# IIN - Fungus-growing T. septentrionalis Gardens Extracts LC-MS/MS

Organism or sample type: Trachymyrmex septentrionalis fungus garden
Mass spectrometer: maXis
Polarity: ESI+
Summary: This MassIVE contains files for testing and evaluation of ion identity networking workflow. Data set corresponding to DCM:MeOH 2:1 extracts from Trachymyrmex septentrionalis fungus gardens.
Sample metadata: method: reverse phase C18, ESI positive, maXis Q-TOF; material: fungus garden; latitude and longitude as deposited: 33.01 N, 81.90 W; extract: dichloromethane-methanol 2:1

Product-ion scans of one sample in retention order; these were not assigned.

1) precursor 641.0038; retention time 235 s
#m/z	I
102.0618	234
208.9104	132
227.1049	163
249.0820	137
291.0123	125
292.8802	257
341.0978	170
350.1675	205
355.1117	160
358.9328	125
379.9723	226
391.1093	158
419.2422	179
426.3268	144
438.9845	132
452.9629	151
453.3231	184
455.9852	127
464.2345	203
471.2803	156
497.0092	203
508.1308	184
521.9841	151
540.0233	167
561.9902	123
562.9369	137
566.0696	127
583.0347	113
601.3577	141
602.0173	1000
609.4910	219
620.2695	146
622.0251	125
623.7117	141
639.2393	248
639.3420	120

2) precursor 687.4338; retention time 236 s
#m/z	I
113.0578	162
133.0860	735
134.0902	118
135.1025	169
141.0938	201
144.0785	232
155.1030	203
157.0880	157
175.0989	115
177.0721	126
177.1123	1000
178.1149	116
179.1166	187
196.1241	170
201.1130	118
210.1077	206
212.9660	119
219.1014	118
221.1393	157
223.1510	136
281.1279	146
283.1865	164
310.2070	147
353.2138	156
354.2268	164
441.2652	119
461.2595	129
472.3029	139
504.6609	134
529.4957	185
583.1744	121
644.0100	169
661.4285	152
679.9423	144
683.3883	119
687.4429	133

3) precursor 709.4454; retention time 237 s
#m/z	I
117.0940	145
124.0725	128
127.0447	58
132.0806	56
133.0858	1000
134.0893	61
146.0788	54
155.1010	123
157.0776	54
177.1121	569
178.1209	107
221.1385	111
232.1295	57
258.1226	50
263.0379	64
279.1062	55
309.1820	49
328.1935	48
349.1326	92
353.2169	53
397.2469	61
405.0202	64
407.8972	48
431.1265	68
440.1617	58
519.7480	52
537.0231	50
578.1830	50
598.2473	49
622.0219	117
640.9998	48
695.9394	54
702.4087	57
704.4699	67
705.9922	84
707.1137	48

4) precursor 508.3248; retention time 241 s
#m/z	I
102.0674	224
111.0705	147
124.0872	209
133.0849	145
137.0682	103
144.0755	172
146.0957	240
174.1478	131
175.0966	140
177.1103	1000
177.1405	107
199.1339	198
206.0914	162
207.0551	102
219.1469	117
259.0867	166
264.0289	112
283.2033	107
287.1413	159
301.8492	135
324.0319	169
341.0993	103
349.1833	107
398.9541	105
402.1970	143
416.1604	150
420.1554	241
423.0691	126
437.2401	140
459.1679	119
459.3267	143
489.2160	147
490.3069	193
493.2647	152
505.1985	107
506.2786	117

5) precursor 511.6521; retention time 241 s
#m/z	I
102.0675	415
117.0883	111
124.0790	158
131.0565	228
132.9878	106
133.0856	1000
134.0788	138
146.1013	167
150.1267	117
171.1433	155
177.1056	281
177.1377	172
184.9638	111
192.8116	103
197.1088	151
201.0857	207
222.1189	90
225.0368	103
225.0881	91
231.9925	201
245.0932	109
255.0876	106
256.2206	120
276.0794	111
318.8774	102
341.1330	111
341.2682	135
349.1761	91
349.2357	99
378.7406	123
391.1643	90
415.1203	102
416.1459	202
433.9126	93
437.2354	137
438.1265	137

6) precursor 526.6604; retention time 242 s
#m/z	I
102.0694	143
133.0668	91
133.0872	1000
144.0669	124
146.0977	235
156.1001	104
166.0925	192
167.9959	89
177.1135	962
179.1249	133
181.0924	104
196.1025	96
196.1307	128
208.0186	85
213.0199	83
218.1068	153
220.9924	85
221.1420	295
231.1258	78
242.1090	77
293.0995	83
302.1359	114
312.1145	82
329.1689	81
334.1608	105
355.2098	86
371.2106	109
395.0335	97
409.0496	166
420.2227	82
467.2685	126
477.9928	107
481.2654	126
485.2923	105
492.2604	110
510.2879	78

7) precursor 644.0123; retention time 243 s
#m/z	I
129.1010	135
181.1201	171
187.1068	125
216.0339	186
219.1615	101
248.1712	123
260.9433	123
267.9946	146
302.1530	216
303.9791	125
313.1050	142
361.7084	152
400.2197	135
439.8487	106
439.8932	186
442.2223	120
446.2333	137
450.0137	127
450.7092	139
455.9872	110
456.2358	110
485.0498	129
518.0010	114
537.2284	146
538.0636	129
541.0031	108
571.3367	123
577.2196	106
581.9904	102
583.0549	150
588.2077	112
601.8883	123
602.0284	822
611.2762	157
615.6625	114
644.0131	1000

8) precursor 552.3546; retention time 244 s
#m/z	I
102.0691	338
111.0739	206
131.0741	201
133.0872	1000
134.0887	121
134.1148	176
144.0842	221
146.1000	158
154.0959	176
155.1019	346
161.1139	148
166.0865	124
177.1138	499
185.1669	151
197.1038	131
215.1553	133
221.1326	104
222.1391	104
239.1482	252
263.1623	148
268.1180	136
281.0253	150
322.2157	97
332.1707	111
346.0425	117
350.1809	117
382.1686	128
402.7162	147
419.2410	122
454.9523	105
476.9953	114
482.2724	113
489.2220	130
508.2848	135
534.2913	162
549.2997	141

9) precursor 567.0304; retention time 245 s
#m/z	I
102.0658	147
111.0763	176
114.0904	122
115.0808	130
117.0961	130
131.0622	235
133.0865	1000
134.0863	95
144.0783	121
151.0478	140
153.0537	103
155.1064	143
156.1021	130
175.0325	124
177.1144	696
186.9951	90
188.1054	95
191.1170	125
206.9220	104
221.1406	380
222.1458	167
239.1532	91
243.1435	106
247.0520	120
283.1742	107
290.1178	100
309.1970	90
349.1154	117
353.2169	121
368.1109	117
420.3339	102
428.0656	103
431.1629	103
438.9958	145
465.2818	104
528.1862	90

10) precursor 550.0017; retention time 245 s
#m/z	I
113.0621	226
117.0889	210
124.0825	191
133.0853	1000
134.0902	218
146.0937	200
148.9055	210
166.0926	222
175.1043	230
176.9981	253
177.1123	917
183.1452	138
188.0945	204
221.1337	171
235.1133	138
251.1275	179
260.0347	148
269.1071	130
289.1444	154
304.9621	177
307.0955	140
315.9500	136
338.1494	146
345.1950	144
374.0542	148
375.1739	208
379.1304	185
412.1469	132
431.1618	179
441.1449	134
447.1816	136
450.8832	138
495.0045	134
499.1779	134
515.2030	198
548.0607	171

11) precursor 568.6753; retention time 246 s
#m/z	I
102.0680	312
103.0690	142
117.0930	169
124.0830	182
133.0886	1000
134.0928	221
137.0744	109
162.0932	101
166.0872	101
174.0745	187
177.1124	597
177.1543	137
195.1252	149
196.1293	192
204.0727	150
219.9205	112
221.1399	109
232.1719	139
235.1210	132
237.1087	99
264.1756	96
283.1848	225
310.2047	146
323.0840	114
339.2035	101
345.9821	131
376.1795	101
420.6703	104
463.8707	119
484.0804	129
489.1175	109
500.8657	102
509.1323	114
525.2666	169
525.3004	124
529.2934	98

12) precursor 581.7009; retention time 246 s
#m/z	I
102.0682	149
112.1217	98
118.0940	89
131.0662	91
133.0884	1000
155.0200	113
159.1021	108
177.1151	780
179.1011	75
181.1019	85
210.0981	132
221.1334	154
223.1556	91
229.1535	102
232.1267	100
254.1450	90
271.0571	105
274.0817	84
321.0167	104
323.2153	97
324.1439	99
350.1604	72
361.0710	104
365.1422	109
368.1514	108
369.1840	83
383.2393	78
393.2125	78
403.1100	81
415.2509	84
429.1812	103
437.1022	99
458.8483	103
463.2499	123
469.2820	89
579.3275	141

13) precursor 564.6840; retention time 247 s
#m/z	I
102.0635	211
113.0546	96
124.0802	214
131.0771	113
133.0879	1000
144.0764	206
155.1032	108
161.1234	138
175.0981	177
177.1078	258
186.1516	144
199.1289	145
222.1321	78
252.9081	93
259.1243	162
266.9070	101
280.0325	94
283.1875	86
284.2051	129
295.0941	89
338.1657	84
338.1969	96
374.1748	141
376.9264	116
391.1786	104
419.2283	100
420.1763	116
432.3000	96
452.2159	100
460.7955	125
473.2636	101
474.2898	100
493.7499	94
522.9773	98
527.0472	104
549.3284	102

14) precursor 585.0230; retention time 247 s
#m/z	I
102.0719	167
113.0674	94
119.9696	105
124.0839	347
131.0702	103
132.0781	97
133.0881	1000
134.0838	112
136.0094	83
144.0753	127
156.1004	86
159.1008	122
166.0913	123
177.1141	323
177.1474	131
193.1017	104
207.1259	84
219.1729	104
221.1294	99
221.1403	123
226.9871	104
239.1653	110
311.9423	105
317.1024	84
323.1529	108
329.9843	117
336.6540	98
343.1527	99
366.1869	85
413.9868	98
481.2741	84
536.2115	89
557.9798	161
558.0207	358
558.1368	96
583.3857	99

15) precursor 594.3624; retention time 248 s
#m/z	I
133.0843	1000
133.1129	129
175.0989	157
177.0440	109
177.1142	797
178.8910	159
179.1214	173
199.1291	116
203.1196	166
230.1636	162
251.0974	92
253.1501	90
255.0914	136
263.1362	95
271.1338	152
278.3044	115
305.1571	97
321.1352	95
322.2849	122
340.1670	161
354.2248	125
371.2394	116
374.6684	169
416.1904	173
438.6918	115
453.1896	116
470.1261	92
478.9387	136
496.0419	92
529.2388	159
535.9438	90
551.2709	169
557.0098	104
562.0219	159
589.1418	92
591.2907	139

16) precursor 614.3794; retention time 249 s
#m/z	I
102.0726	256
133.0872	1000
135.0942	140
143.0791	137
144.0744	120
159.1000	150
166.0875	256
168.1089	162
169.0397	137
175.0398	162
177.1163	541
178.1177	153
190.1223	191
195.1252	139
204.0785	132
221.1460	274
243.1178	183
246.0656	158
248.9597	168
254.8722	119
282.1177	163
311.2237	142
345.1482	144
347.9307	116
352.2324	120
354.2264	262
383.1855	119
397.1919	127
469.9591	120
482.2471	157
493.2235	122
496.7439	139
532.9571	132
553.2280	147
562.6569	122
597.0370	122

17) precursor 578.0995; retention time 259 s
#m/z	I
113.0582	125
124.0880	233
132.0786	101
133.0861	1000
134.0945	114
138.0337	167
144.0700	93
161.0510	129
161.1288	111
177.1205	237
187.1173	125
221.1348	265
222.1474	125
240.1247	203
265.1353	114
278.1317	109
302.0376	89
309.1972	90
309.8575	112
325.2165	73
338.1055	75
345.1411	65
371.1986	86
372.3304	78
383.0253	68
400.1320	72
406.0500	68
415.2528	94
424.6860	153
437.2259	118
454.3448	76
456.0423	67
478.2028	98
517.0179	72
537.0515	77
574.2872	152

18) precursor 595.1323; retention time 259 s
#m/z	I
102.0694	661
113.0628	191
115.0809	219
124.0778	201
133.0650	203
133.0907	1000
146.0878	303
152.0601	239
155.1058	207
157.0910	157
159.1010	221
164.1032	442
175.1048	347
177.1086	757
178.1082	157
179.1028	181
219.1141	165
221.1448	351
254.1604	321
265.1646	243
283.1714	185
284.1633	181
309.2211	255
310.2052	215
317.1636	273
320.8651	245
363.0431	161
375.2046	161
395.2037	163
397.2638	163
399.2637	177
432.1513	207
491.2982	173
499.2806	169
516.9950	229
555.2375	233

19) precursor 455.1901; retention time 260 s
#m/z	I
102.1004	592
132.0740	667
149.0197	550
167.0335	625
169.0665	750
176.0697	742
182.0913	542
186.9699	383
195.1256	758
204.9831	700
206.1188	475
210.8951	333
216.1645	592
219.0445	775
228.1476	534
228.9538	358
229.0304	392
246.9408	750
266.0792	508
271.0634	483
275.1156	592
283.2903	692
288.9065	675
293.9430	458
302.1450	425
314.9993	492
320.6992	475
328.0903	425
339.2883	608
343.1691	758
355.0815	358
378.2273	492
391.0685	375
399.1807	1000
404.0548	467
450.0768	458

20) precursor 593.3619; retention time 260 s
#m/z	I
102.0679	394
113.0514	156
124.0924	210
131.0655	210
133.0565	159
133.0880	1000
146.0864	179
162.8735	156
166.0955	232
168.1156	210
175.1012	137
177.1190	672
210.0857	152
218.0755	157
219.1285	126
221.1090	149
221.1477	305
252.9654	122
283.1485	146
304.1010	146
309.1699	192
330.1945	126
344.2074	129
350.2105	161
355.2659	139
362.1572	144
387.1656	149
399.4174	129
422.1784	139
432.2990	136
457.0910	129
481.2346	127
503.3195	146
527.0350	129
527.2607	127
591.2211	157

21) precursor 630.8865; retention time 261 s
#m/z	I
102.0619	119
122.0632	142
133.0933	1000
134.0922	242
135.1068	136
144.0137	109
146.0972	151
175.0923	174
177.1164	428
178.1150	142
204.7737	97
206.7862	134
221.1413	245
240.1401	130
245.1414	142
257.1443	119
262.1288	113
265.1582	153
295.0529	125
320.1647	101
321.1586	96
326.0475	132
327.2013	151
349.1455	135
377.2133	119
397.2669	96
421.2123	114
484.1738	118
503.5025	103
555.1594	106
556.7072	97
569.3242	104
582.6816	98
582.8334	102
604.3116	106
623.3194	102

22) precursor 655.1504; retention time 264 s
#m/z	I
102.0685	169
110.0581	135
111.0689	165
113.0599	120
123.0725	116
124.0832	311
129.0593	131
133.0859	1000
134.0865	252
141.0886	106
146.0984	139
155.0945	164
168.0904	108
175.0992	107
176.0660	107
177.1142	770
184.0443	115
188.1012	150
206.0136	111
221.1374	544
232.1270	125
238.1627	125
258.0714	130
265.1345	276
265.1753	120
314.1445	145
348.1344	126
415.2671	134
419.2177	116
423.0951	112
562.0887	125
571.2989	126
572.5355	116
575.6675	180
632.9342	142
652.0064	126

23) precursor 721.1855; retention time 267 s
#m/z	I
102.0675	60
111.0702	70
124.0809	92
131.0678	95
133.0853	1000
145.0800	55
155.1075	73
156.1005	60
157.0870	70
159.0939	57
166.0919	74
168.1108	72
174.0754	53
175.0927	69
176.1007	56
177.1128	538
178.1183	93
188.1051	133
190.1211	104
199.1273	63
221.1218	70
221.1414	118
238.1747	54
265.1683	91
309.1976	102
363.8616	81
393.2040	67
393.6523	58
395.2305	78
493.2507	53
514.7665	55
613.3474	59
645.3807	66
650.9247	52
704.6775	52
721.1824	65

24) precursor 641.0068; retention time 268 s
#m/z	I
117.0940	172
133.0830	439
137.0450	168
160.0945	178
185.0709	164
199.0904	148
221.1353	166
224.1267	168
253.9107	146
262.1207	150
274.2370	150
299.1788	158
306.1796	198
307.1571	148
315.1713	160
331.1758	152
331.9532	202
353.2081	150
405.0933	190
441.8717	160
460.2786	144
507.8278	166
514.9031	178
519.9976	148
539.9946	200
541.2370	260
579.9396	162
581.3026	214
599.9286	229
602.0284	1000
602.6662	146
603.0198	293
617.9677	154
622.0327	148
625.5747	208
636.3320	253

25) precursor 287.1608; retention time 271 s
#m/z	I
105.9747	169
107.9695	88
109.1087	110
123.0052	286
124.0027	104
131.0523	74
153.0935	98
155.0909	90
157.1037	95
159.0833	89
163.0698	87
181.9935	84
186.1061	132
205.0799	671
206.0865	157
243.1765	60
258.1168	39
259.9684	73
263.1247	83
266.1576	84
269.2577	82
287.1625	1000

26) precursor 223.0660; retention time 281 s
#m/z	I
103.1437	179
105.0410	205
107.0161	239
120.1048	197
136.0188	114
148.0183	154
149.0190	126
165.9514	138
166.9569	110
166.9894	503
167.9901	1000
169.9868	156
176.0118	150
179.9742	99
182.0124	177
182.1907	126
189.0182	128
190.9989	205
192.9895	132
199.9855	144
207.0306	223
208.0316	116
209.0039	134
210.0181	51
210.9928	136

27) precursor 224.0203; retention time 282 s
#m/z	I
107.0535	403
111.0822	403
126.0662	112
134.9455	238
136.0236	604
136.9285	208
140.1443	304
148.0143	307
150.1031	456
163.0416	109
166.9855	895
167.9922	1000
168.0878	168
168.9890	168
169.9809	624
176.9767	244
177.0947	360
179.0087	178
190.9967	317
195.1032	752
203.0793	274
208.9839	241
210.1255	696
224.0186	165

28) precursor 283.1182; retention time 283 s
#m/z	I
97.0599	61
98.9790	125
103.0730	100
119.0488	1000
120.0531	212
133.0898	77
135.0098	92
135.1110	75
136.1113	80
137.0945	102
139.1171	59
140.1056	82
143.0879	93
146.0777	71
149.1319	73
151.0081	63
157.0520	88
161.0006	71
167.9966	64
180.1819	72
190.9533	59
192.0930	80
225.0158	66
225.1955	73
236.1752	56
240.0535	70
254.9668	65

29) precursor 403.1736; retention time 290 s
#m/z	I
100.0497	70
115.9584	79
119.0184	59
119.0486	1000
119.1025	110
121.0652	62
121.8367	26
130.0833	63
135.0771	74
147.0661	79
164.0672	73
190.0008	43
199.0806	91
230.0893	48
233.1115	61
245.1399	55
263.9501	72
264.9824	45
265.0514	43
265.1019	83
288.9301	53
306.1424	73
334.2123	53
355.1079	60
374.6859	28
386.2943	45
395.0213	54

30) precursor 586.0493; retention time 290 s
#m/z	I
119.0454	205
123.1104	175
125.0641	120
133.0815	286
135.0496	119
168.1078	131
173.0889	135
174.0766	130
178.0340	114
202.1058	227
206.1545	109
216.1214	812
217.0596	127
229.1817	135
233.1113	148
233.1684	133
262.1332	133
272.1476	110
324.2195	170
332.8544	109
343.1516	115
357.1979	112
363.1208	143
371.2162	591
372.2298	187
379.1220	119
379.1688	146
385.2314	162
393.7404	208
446.2354	195
527.0046	112
546.2835	110
558.0174	1000
559.0244	148
584.2460	131
586.0444	438

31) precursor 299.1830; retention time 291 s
#m/z	I
110.0918	89
133.0686	79
133.1037	105
149.0272	71
159.1147	62
167.1454	106
229.1268	51
232.8626	39
237.0969	96
242.1134	102
245.9663	74
250.9049	70
254.2492	114
255.2457	85
259.2209	68
271.1128	61
281.2411	47
282.0533	93
282.2716	75
283.2056	60
297.0760	74
299.1793	1000

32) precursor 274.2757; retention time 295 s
#m/z	I
95.0860	173
99.0260	131
102.0903	399
106.0841	779
121.9870	136
124.0041	114
144.0779	227
151.1155	106
152.8033	54
170.1701	181
174.0517	100
175.0737	110
176.0668	101
176.0880	198
187.1473	154
190.9287	141
193.9727	127
207.0491	85
216.1223	108
230.2544	88
230.9516	129
232.7635	139
256.2672	1000
257.2791	119
257.3054	67
259.1221	85

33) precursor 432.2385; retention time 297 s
#m/z	I
96.0075	56
105.0710	1000
106.0781	65
120.0492	76
121.0646	750
123.1172	43
129.0596	128
131.0790	29
135.0817	87
135.9684	68
136.0688	78
143.0893	62
147.0048	50
147.0792	96
153.0231	47
159.0854	47
166.1010	65
172.1218	30
179.1123	47
210.8323	41
214.9469	35
215.1201	31
219.0983	28
228.1259	24
229.0737	37
253.1309	35
254.8829	23
266.1456	56
266.9881	46
272.1160	55
315.1910	43
369.1259	39
413.2774	33

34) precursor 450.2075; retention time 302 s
#m/z	I
105.0804	172
106.0781	112
132.0864	130
152.0567	99
152.0705	100
152.1719	134
161.1333	80
165.1037	243
171.1208	97
172.1231	111
175.0016	80
188.1474	900
189.1497	130
189.1725	136
216.9864	80
219.0482	78
221.1483	111
266.1842	118
267.1841	114
270.1453	88
271.1031	78
283.1292	100
294.1815	103
305.0909	81
308.1996	85
310.9927	99
330.1698	406
338.1112	91
341.2401	154
343.2206	93
369.1900	84
390.1964	1000
390.2439	81
391.1961	181
394.2122	126
450.2055	682

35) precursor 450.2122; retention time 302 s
#m/z	I
105.0692	235
113.0669	178
133.0599	164
136.9306	121
143.0827	174
144.0554	204
152.0525	172
159.1030	148
161.1317	324
171.0153	132
171.1249	162
181.1172	136
188.0829	152
188.1431	761
189.1511	136
192.9552	142
206.1537	174
212.1546	164
229.1997	168
234.0736	130
234.1263	123
254.2480	115
261.1554	172
275.0617	128
290.0612	158
321.2479	140
330.1689	573
331.1516	162
337.0205	144
342.2469	148
346.2119	128
349.9308	206
353.1053	150
390.1877	1000
391.1884	281
450.2108	777

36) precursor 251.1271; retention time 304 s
#m/z	I
105.0716	158
119.0875	143
122.0558	177
135.1077	165
146.1044	101
147.1117	155
165.9754	632
166.9905	1000
167.9995	351
171.1185	143
182.9658	76
190.1257	53
198.9660	74
199.9723	404
201.8559	45
235.1167	180

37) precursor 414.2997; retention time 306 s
#m/z	I
99.9886	74
133.0934	75
136.9307	52
159.0707	84
161.1322	58
168.8600	51
171.1154	50
175.1115	127
175.1364	61
175.1627	73
177.1481	59
185.0179	51
185.1078	55
188.0909	70
191.1469	229
192.1484	55
195.0969	73
197.1037	72
203.1478	365
215.1106	68
240.2307	81
241.1233	180
268.1380	50
271.1625	58
271.2289	215
272.2227	52
274.9431	76
297.1956	190
298.1968	86
311.0133	52
313.2091	50
317.2664	50
342.2431	61
353.2513	1000
354.2537	410
363.1026	57

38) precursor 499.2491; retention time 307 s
#m/z	I
115.0434	256
124.0790	328
150.0586	357
163.0761	177
181.0159	433
181.0933	319
198.0251	260
211.0267	294
214.0240	181
219.1032	248
219.1370	260
224.0390	265
228.9648	504
235.1081	214
246.0016	538
246.1528	328
251.9378	290
257.0985	1000
258.1142	328
262.1622	349
267.0923	227
268.2394	265
285.0859	227
285.3351	198
298.7165	231
309.0203	349
320.8976	265
351.1816	399
358.1116	185
367.1697	240
403.0225	252
419.1785	550
436.2363	458
440.0448	177
453.0435	214
496.2474	370

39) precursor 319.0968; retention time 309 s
#m/z	I
102.0036	97
105.0692	92
132.9895	50
137.1314	89
144.0744	73
148.0205	1000
148.0751	105
149.0131	156
151.0176	105
156.0843	117
179.0904	86
182.0085	533
184.0051	87
186.8330	102
190.0680	165
191.0679	132
192.0878	76
209.0004	81
210.0043	448
211.9973	113
218.0632	246
219.9977	84
220.0671	75
220.0998	98
220.1911	89
273.2171	70
275.1865	84
291.0902	192
291.1480	76
292.1021	161
300.1137	98
319.0928	53

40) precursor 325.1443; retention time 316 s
#m/z	I
97.0965	236
114.0979	417
131.0499	325
133.0326	294
167.9888	242
178.0635	240
178.0954	202
179.0805	677
183.0553	200
183.0827	272
185.1265	218
195.0708	365
196.0822	220
197.0687	288
197.0997	528
211.0771	377
221.0941	528
222.0994	556
223.1051	208
224.0828	700
225.0871	294
229.0934	230
232.0837	325
237.0991	232
239.1068	339
246.1063	389
247.1107	545
248.1116	294
249.0925	448
250.0924	748
251.1151	224
264.1075	421
265.1258	692
267.2901	319
268.2681	1000
274.1111	294
